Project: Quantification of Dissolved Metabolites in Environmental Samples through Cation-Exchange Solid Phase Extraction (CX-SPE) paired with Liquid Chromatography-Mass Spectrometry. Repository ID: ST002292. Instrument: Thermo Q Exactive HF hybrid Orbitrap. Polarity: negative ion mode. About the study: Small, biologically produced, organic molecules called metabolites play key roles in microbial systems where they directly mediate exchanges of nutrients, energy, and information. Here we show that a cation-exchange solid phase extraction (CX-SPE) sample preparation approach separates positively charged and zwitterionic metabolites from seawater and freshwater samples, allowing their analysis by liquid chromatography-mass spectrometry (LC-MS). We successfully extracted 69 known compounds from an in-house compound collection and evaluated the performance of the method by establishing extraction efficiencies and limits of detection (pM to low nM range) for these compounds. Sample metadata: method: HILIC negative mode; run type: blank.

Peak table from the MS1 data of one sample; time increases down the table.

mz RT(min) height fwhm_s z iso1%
226.018 2.25 9.7e4 3 - -
152.071 2.25 9.0e4 26 - -
179.071 2.25 8.6e4 5 - -
215.093 2.25 8.3e4 13 - -
189.113 2.25 8.2e4 3 - -
169.123 2.25 8.1e4 5 - -
148.076 2.25 7.9e4 4 - -
217.108 2.25 7.6e4 7 - -
214.109 2.25 7.6e4 7 - -
153.031 2.25 7.6e4 9 - -
153.055 2.25 7.1e4 4 - -
150.097 2.25 7.0e4 5 - -
174.055 2.25 7.0e4 10 - -
147.019 2.25 6.3e4 14 - -
151.051 2.25 6.2e4 34 - -
99.055 2.25 6.1e4 13 - -
139.039 2.25 6.1e4 6 - -
211.097 2.25 6.0e4 7 - -
175.097 2.25 5.9e4 5 - -
197.154 2.25 5.8e4 4 - -
141.018 2.25 5.7e4 8 - -
168.066 2.25 5.4e4 15 - -
240.089 2.25 5.3e4 34 - -
182.082 2.25 5.1e4 7 - -
182.046 2.25 5.0e4 20 - -
180.066 2.25 4.7e4 13 - -
226.073 2.25 4.6e4 9 - -
125.024 2.25 4.6e4 6 - -
217.072 2.25 4.4e4 17 - -
178.087 2.25 4.2e4 6 - -
312.171 2.27 2.0e5 5 - -
170.082 2.27 1.6e5 6 - -
119.024 2.27 1.4e5 16 - -
99.044 2.27 1.3e5 5 - -
171.029 2.27 1.2e5 6 - -
188.093 2.27 1.1e5 12 - -
184.098 2.27 9.2e4 4 - -
166.087 2.27 9.2e4 6 - -
313.176 2.27 8.7e4 4 - -
196.054 2.27 8.1e4 4 - -
111.044 2.27 8.1e4 9 - -
264.088 2.27 7.8e4 4 - -
155.107 2.27 7.3e4 7 - -
222.078 2.27 7.0e4 17 - -
231.087 2.27 6.8e4 15 - -
205.025 2.27 6.0e4 7 - -
183.139 2.27 4.6e4 6 - -
111.008 2.27 4.5e4 39 - -
201.051 2.28 1.9e5 4 - -
227.129 2.28 1.5e5 7 - -
165.996 2.28 9.9e4 9 - -
188.035 2.28 6.9e4 7 - -
148.112 2.28 6.9e4 18 - -
203.056 2.28 4.1e4 7 - -
421.170 2.30 4.8e4 27 - -
504.192 2.30 4.5e4 7 - -
156.066 2.31 9.3e4 19 - -
184.109 2.31 7.5e4 41 - -
300.980 2.31 5.0e4 12 - -
140.071 2.33 1.1e5 38 - -
178.054 2.33 6.5e4 6 - -
420.171 2.33 6.1e4 30 - -
99.008 2.33 4.5e4 15 - -
88.987 2.33 4.0e4 15 - -
114.935 2.35 1.9e5 7 - -
187.062 2.35 1.5e5 43 - -
167.053 2.36 1.4e5 44 - -
150.030 2.36 5.6e4 29 - -
196.065 2.38 1.2e5 39 - -
156.996 2.39 2.1e5 19 - -
238.072 2.39 1.2e5 9 - -
144.975 2.39 6.0e4 23 - -
286.913 2.39 5.5e4 29 - -
191.057 2.39 5.5e4 27 - -
221.154 2.39 4.9e4 49 - -
379.138 2.39 4.8e4 31 - -
419.187 2.39 4.4e4 7 - -
102.055 2.41 1.1e5 201 - -
174.954 2.41 5.5e4 29 - -
436.166 2.44 4.2e4 12 - -
393.010 2.44 4.1e4 165 - -
122.967 2.45 1.4e5 174 - -
183.004 2.45 7.6e4 18 - -
288.059 2.45 5.5e4 31 - -
158.035 2.45 4.3e4 12 - -
114.935 2.49 2.1e5 7 - -
126.904 2.49 5.8e4 27 - -
87.019 2.49 5.6e4 10 - -
229.037 2.49 5.3e4 21 - -
205.073 2.49 3.9e4 22 - -
108.019 2.50 1.3e5 6 - -
123.067 2.50 1.2e5 5 - -
123.019 2.50 6.0e4 10 - -
117.020 2.50 4.7e4 8 - -
153.030 2.50 4.6e4 21 - -
226.074 2.50 4.3e4 17 - -
258.922 2.50 4.1e4 18 - -
125.035 2.52 1.0e5 7 - -
94.040 2.52 4.7e4 18 - -
115.050 2.52 4.3e4 5 - -
172.051 2.52 4.2e4 16 - -
61.116 2.53 1.4e5 12 - -
194.906 2.53 8.0e4 32 - -
212.131 2.53 7.7e4 10 - -
201.089 2.53 5.5e4 28 - -
141.001 2.55 1.3e5 40 - -
210.932 2.55 7.0e4 28 - -
170.060 2.56 9.6e4 21 - -
146.965 2.56 7.7e4 25 - -
152.986 2.56 3.9e4 13 - -
210.078 2.58 1.1e5 13 - -
131.070 2.60 3.0e5 17 - -
114.935 2.60 2.6e5 7 - -
237.090 2.60 5.8e4 22 - -
230.105 2.60 5.7e4 16 - -
140.046 2.60 4.9e4 35 - -
207.088 2.60 4.6e4 15 - -
129.030 2.60 4.3e4 47 - -
154.061 2.60 3.9e4 14 - -
216.089 2.61 1.0e5 13 - -
101.035 2.61 4.5e4 37 - -
173.957 2.63 7.5e4 33 - -
226.010 2.63 5.7e4 55 - -
208.934 2.64 1.4e5 30 - -
232.925 2.64 7.8e4 30 - -
235.954 2.64 6.8e4 26 - -
218.105 2.66 5.0e4 14 - -
135.067 2.69 2.0e5 12 - -
198.078 2.69 1.9e5 23 - -
89.013 2.69 1.7e5 7 - -
190.073 2.69 1.3e5 21 - -
158.046 2.69 9.4e4 18 - -
200.057 2.69 5.6e4 32 - -
186.078 2.70 3.0e5 25 1 12
122.035 2.70 3.0e5 19 - -
107.024 2.70 2.7e5 24 - -
108.056 2.70 2.4e5 17 - -
175.062 2.70 2.3e5 8 - -
172.062 2.70 2.1e5 8 - -
116.024 2.70 2.1e5 13 - -
96.056 2.70 2.1e5 18 - -
177.078 2.70 2.0e5 8 - -
189.078 2.70 1.8e5 38 - -
162.078 2.70 1.8e5 8 - -
108.019 2.70 1.7e5 8 - -
149.046 2.70 1.6e5 20 - -
119.061 2.70 1.5e5 7 - -
161.046 2.70 1.3e5 8 - -
156.056 2.70 8.9e4 13 - -
115.029 2.70 8.6e4 19 - -
109.051 2.70 8.3e4 21 - -
176.082 2.70 6.2e4 25 - -
211.074 2.70 5.7e4 18 - -
146.046 2.70 5.7e4 10 - -
147.031 2.70 5.7e4 12 - -
66.017 2.70 5.3e4 10 - -
229.084 2.70 4.7e4 13 - -
223.074 2.70 4.7e4 14 - -
193.073 2.70 4.6e4 31 - -
189.089 2.70 4.3e4 16 - -
138.066 2.72 2.4e5 15 - -
162.067 2.72 2.3e5 11 - -
123.067 2.72 1.8e5 13 - -
225.089 2.72 1.3e5 12 - -
148.062 2.72 1.1e5 13 - -
174.067 2.72 9.9e4 6 - -
228.089 2.72 9.3e4 6 - -
187.073 2.72 6.3e4 19 - -
255.100 2.72 4.8e4 22 - -
125.071 2.72 4.7e4 8 - -
257.116 2.72 4.4e4 16 - -
217.084 2.72 4.3e4 7 - -
215.010 2.72 4.3e4 80 - -
96.044 2.72 4.1e4 26 - -
281.249 2.74 5.2e4 31 - -
227.057 2.75 5.8e4 36 - -
176.057 2.75 4.3e4 35 - -
127.003 2.78 5.8e4 13 - -
61.017 2.80 1.3e5 17 - -
117.020 2.80 4.6e4 7 - -
143.993 2.81 5.2e4 7 - -
93.008 2.83 2.6e5 29 - -
61.998 2.83 8.5e4 8 - -
61.027 2.83 7.5e4 6 - -
328.156 2.83 5.2e4 47 - -
178.062 2.83 4.6e4 35 - -
139.536 2.83 4.0e4 6 - -
81.952 2.84 1.4e5 9 - -
227.175 2.84 7.6e4 24 - -
224.944 2.84 7.4e4 9 - -
528.005 2.84 6.8e4 11 - -
61.004 2.84 5.9e4 11 - -
140.396 2.84 4.5e4 8 - -
346.873 2.86 1.7e5 7 - -
140.962 2.86 1.5e5 11 - -
348.870 2.86 1.4e5 8 - -
162.959 2.86 6.2e4 77 - -
136.998 2.86 4.5e4 10 - -
61.007 2.86 4.1e4 11 - -
338.993 2.88 1.8e5 6 - -
302.922 2.88 1.7e5 7 - -
223.798 2.88 1.5e5 8 - -
225.796 2.88 1.2e5 8 - -
221.801 2.88 1.2e5 7 - -
216.830 2.88 1.2e5 6 - -
127.896 2.88 1.0e5 9 - -
207.865 2.88 8.7e4 7 - -
173.829 2.88 7.0e4 6 - -
122.962 2.88 5.6e4 8 - -
115.932 2.88 5.5e4 8 - -
527.982 2.88 4.7e4 10 - -
134.864 2.89 3.1e5 41 - -
125.899 2.89 2.9e5 9 - -
214.833 2.89 2.9e5 7 - -
171.831 2.89 2.3e5 9 - -
212.835 2.89 2.2e5 7 - -
136.862 2.89 1.7e5 16 - -
130.930 2.89 1.5e5 7 - -
426.839 2.89 1.1e5 6 - -
105.935 2.89 9.6e4 9 - -
428.837 2.89 9.1e4 7 - -
95.968 2.89 5.9e4 8 - -
435.805 2.89 4.1e4 4 - -
243.008 2.89 3.9e4 19 - -
153.981 2.91 2.8e5 18 - -
139.934 2.91 6.3e4 10 - -
437.803 2.91 5.4e4 4 - -
123.950 2.91 4.5e4 6 - -
175.924 2.92 1.2e5 11 - -
560.877 2.92 8.1e4 11 - -
61.036 2.92 7.3e4 19 - -
157.012 2.92 4.7e4 63 - -
107.933 2.92 4.6e4 9 - -
201.023 2.94 1.8e5 16 - -
212.016 2.94 6.5e4 9 - -
205.018 2.95 6.2e4 25 - -
199.995 2.95 4.5e4 9 - -
83.049 2.98 4.8e4 43 - -
157.991 2.98 4.3e4 16 - -
76.003 3.00 7.4e4 21 - -
242.105 3.00 4.0e4 9 - -
108.056 3.03 3.1e5 5 - -
69.008 3.03 1.9e5 24 - -
104.024 3.03 1.4e5 29 - -
107.037 3.03 1.1e5 21 - -
79.029 3.03 1.1e5 21 - -
147.031 3.03 7.3e4 21 - -
187.073 3.03 7.2e4 12 - -
146.055 3.03 7.1e4 9 - -
137.046 3.03 6.7e4 24 - -
140.046 3.03 6.6e4 12 - -
223.073 3.03 6.6e4 22 - -
181.052 3.03 5.9e4 11 - -
96.044 3.03 5.7e4 21 - -
176.057 3.03 5.6e4 13 - -
178.073 3.03 5.0e4 9 - -
170.046 3.03 4.4e4 8 - -
266.117 3.03 4.1e4 15 - -
137.071 3.03 4.0e4 10 - -
120.975 3.05 8.1e4 8 - -
182.997 3.08 1.7e5 13 - -
204.089 3.08 9.7e4 12 - -
215.002 3.08 8.2e4 7 - -
188.057 3.08 7.7e4 11 - -
146.046 3.08 7.0e4 25 - -
229.145 3.08 6.6e4 47 - -
108.039 3.08 6.4e4 11 - -
189.089 3.08 5.0e4 31 - -
107.060 3.08 4.5e4 22 - -
242.013 3.08 4.5e4 6 - -
229.018 3.09 9.6e4 24 - -
151.006 3.09 4.9e4 20 - -
213.023 3.11 1.9e5 22 - -
88.003 3.11 1.5e5 12 - -
156.056 3.11 1.2e5 29 - -
230.105 3.11 9.0e4 12 - -
88.998 3.11 8.5e4 10 - -
155.035 3.11 7.5e4 8 - -
211.074 3.11 7.2e4 30 - -
255.100 3.11 6.8e4 31 - -
131.043 3.11 6.1e4 25 - -
176.082 3.11 6.0e4 32 - -
172.070 3.11 5.8e4 23 - -
108.045 3.11 5.1e4 34 - -
215.105 3.11 4.3e4 12 - -
71.013 3.12 6.6e4 87 - -
85.003 3.12 4.5e4 11 - -
126.952 3.14 1.1e5 8 - -
196.910 3.16 1.8e5 9 - -
126.904 3.16 8.4e4 10 - -
218.105 3.16 5.9e4 28 - -
251.105 3.16 4.6e4 13 - -
241.085 3.16 4.2e4 29 - -
128.009 3.17 2.1e5 9 - -
169.052 3.17 1.2e5 21 - -
128.054 3.17 1.1e5 16 - -
148.070 3.17 1.0e5 20 - -
239.106 3.17 8.6e4 29 - -
167.053 3.19 1.2e5 11 - -
130.057 3.19 5.9e4 15 - -
197.083 3.19 4.1e4 8 - -
170.101 3.19 4.0e4 11 - -
152.035 3.20 7.4e4 9 - -
100.960 3.20 4.9e4 36 - -
134.071 3.22 2.2e5 13 - -
122.024 3.22 1.2e5 50 - -
196.064 3.22 1.1e5 56 - -
102.019 3.22 1.0e5 9 - -
127.050 3.22 9.5e4 19 - -
117.019 3.22 8.1e4 11 - -
196.025 3.22 7.9e4 16 - -
119.035 3.22 7.4e4 8 - -
99.055 3.22 6.6e4 22 - -
200.057 3.22 6.5e4 35 - -
138.030 3.22 6.4e4 17 - -
115.050 3.22 6.4e4 13 - -
147.056 3.22 6.4e4 19 - -
150.030 3.22 6.2e4 19 - -
176.094 3.22 5.8e4 18 - -
137.071 3.22 5.7e4 8 - -
82.960 3.22 5.6e4 23 - -
121.059 3.22 5.5e4 36 - -
175.098 3.22 4.9e4 12 - -
257.116 3.22 4.9e4 14 - -
242.105 3.22 4.7e4 22 - -
170.046 3.22 4.3e4 19 - -
114.068 3.23 8.5e4 8 - -
224.093 3.23 6.8e4 66 - -
61.004 3.23 6.6e4 13 - -
243.993 3.23 4.6e4 8 - -
257.240 3.23 4.2e4 34 - -
210.059 3.25 2.0e5 33 - -
141.001 3.25 1.4e5 16 - -
227.166 3.25 7.8e4 32 - -
172.051 3.25 4.9e4 9 - -
138.019 3.27 2.0e5 19 - -
164.057 3.27 6.5e4 8 - -
228.070 3.27 5.2e4 51 - -
178.073 3.27 5.1e4 12 - -
151.051 3.27 4.0e4 20 - -
124.059 3.27 3.9e4 13 - -
174.078 3.28 1.5e5 18 - -
143.034 3.28 1.1e5 36 - -
112.070 3.30 6.8e4 22 - -
212.878 3.30 6.2e4 24 - -
134.972 3.30 4.7e4 13 - -
260.130 3.30 4.3e4 81 - -
272.019 3.31 1.6e5 156 - -
167.053 3.31 1.3e5 14 - -
61.027 3.31 7.5e4 18 - -
115.998 3.31 5.1e4 13 - -
183.004 3.31 3.9e4 27 - -
89.013 3.33 1.9e5 22 - -
142.040 3.33 7.3e4 17 - -
134.009 3.33 7.1e4 9 - -
211.276 3.33 6.1e4 40 - -
226.018 3.33 6.1e4 33 - -
165.041 3.33 5.3e4 111 - -
96.044 3.33 5.1e4 10 - -
199.062 3.33 4.7e4 29 - -
170.082 3.33 4.4e4 27 - -
64.006 3.33 4.1e4 11 - -
138.066 3.34 2.6e5 17 - -
146.072 3.34 2.5e5 23 - -
137.035 3.34 2.5e5 43 - -
107.024 3.34 2.5e5 11 - -
162.067 3.34 2.5e5 9 - -
175.062 3.34 2.4e5 11 - -
162.078 3.34 2.3e5 10 - -
172.062 3.34 2.3e5 22 - -
177.078 3.34 2.3e5 11 - -
123.067 3.34 2.2e5 8 - -
65.997 3.34 2.1e5 12 - -
108.056 3.34 2.1e5 9 - -
198.078 3.34 2.1e5 22 - -
108.019 3.34 2.1e5 8 - -
93.008 3.34 2.0e5 18 - -
121.040 3.34 1.8e5 11 - -
116.024 3.34 1.8e5 11 - -
134.071 3.34 1.8e5 8 - -
185.082 3.34 1.7e5 31 - -
119.061 3.34 1.6e5 22 - -
190.073 3.34 1.6e5 8 - -
161.046 3.34 1.5e5 8 - -
173.046 3.34 1.4e5 11 - -
183.067 3.34 1.3e5 13 - -
210.078 3.34 1.3e5 21 - -
202.073 3.34 1.3e5 11 - -
160.051 3.34 1.2e5 16 - -
146.035 3.34 1.2e5 10 - -
84.019 3.34 1.2e5 13 - -
160.062 3.34 1.1e5 8 - -
125.899 3.34 1.0e5 20 - -
151.062 3.34 9.8e4 16 - -
94.040 3.34 9.6e4 14 - -
149.083 3.34 9.5e4 11 - -
164.082 3.34 9.4e4 31 - -
188.094 3.34 9.2e4 31 - -
174.067 3.34 9.2e4 17 - -
237.090 3.34 9.0e4 60 - -
